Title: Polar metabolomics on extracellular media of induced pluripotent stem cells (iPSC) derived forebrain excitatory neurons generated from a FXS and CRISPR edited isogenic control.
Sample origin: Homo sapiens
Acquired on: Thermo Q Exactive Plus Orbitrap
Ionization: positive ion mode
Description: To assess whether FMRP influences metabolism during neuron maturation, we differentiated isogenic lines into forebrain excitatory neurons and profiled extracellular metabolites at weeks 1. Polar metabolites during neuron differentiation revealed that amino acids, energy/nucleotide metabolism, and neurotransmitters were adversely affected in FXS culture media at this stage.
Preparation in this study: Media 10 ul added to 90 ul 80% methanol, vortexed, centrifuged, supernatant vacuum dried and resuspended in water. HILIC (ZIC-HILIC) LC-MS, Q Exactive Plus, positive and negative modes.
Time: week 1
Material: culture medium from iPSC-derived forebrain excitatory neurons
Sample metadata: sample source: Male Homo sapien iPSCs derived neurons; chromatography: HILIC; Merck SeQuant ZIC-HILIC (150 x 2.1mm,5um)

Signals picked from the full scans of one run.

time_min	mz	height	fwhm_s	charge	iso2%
13.27	238.115	1.9e5	23	-	-
13.27	254.092	1.8e5	26	-	-
13.27	349.230	1.7e5	14	-	-
13.27	237.081	1.4e5	23	-	-
13.27	179.090	1.4e5	22	-	-
13.27	114.103	6.8e4	30	-	-
13.27	393.182	4.8e4	12	-	-
13.27	212.084	4.2e4	12	-	-
13.27	415.176	3.6e4	13	-	-
13.27	241.180	3.0e4	9	-	-
13.27	343.045	3.0e4	10	-	-
13.30	70.066	3.5e5	12	-	-
13.30	203.121	3.5e4	7	-	-
13.32	130.086	3.6e5	41	-	-
13.32	120.081	3.4e5	100	-	-
13.32	175.095	7.5e4	13	-	-
13.32	368.196	6.7e4	20	-	-
13.32	259.075	6.4e4	25	-	-
13.32	276.074	6.1e4	23	-	-
13.32	371.200	4.7e4	12	-	-
13.32	253.058	4.2e4	29	-	-
13.32	108.081	2.6e4	10	-	-
13.32	123.043	2.5e4	9	-	-
13.35	175.194	4.7e4	25	-	-
13.35	175.104	4.1e4	22	-	-
13.35	235.048	3.7e4	16	-	-
13.35	312.083	3.5e4	7	-	-
13.37	277.073	4.7e4	32	-	-
13.37	275.040	4.5e4	19	-	-
13.37	220.086	3.2e4	10	-	-
13.37	121.076	3.1e4	39	-	-
13.37	202.108	2.8e4	38	-	-
13.37	106.052	2.2e4	7	-	-
13.39	124.041	1.3e5	20	-	-
13.39	247.176	4.4e4	33	-	-
13.39	317.047	3.0e4	20	-	-
13.39	131.101	3.0e4	25	-	-
13.39	209.128	2.9e4	49	-	-
13.39	198.080	2.8e4	16	-	-
13.39	184.133	2.6e4	26	-	-
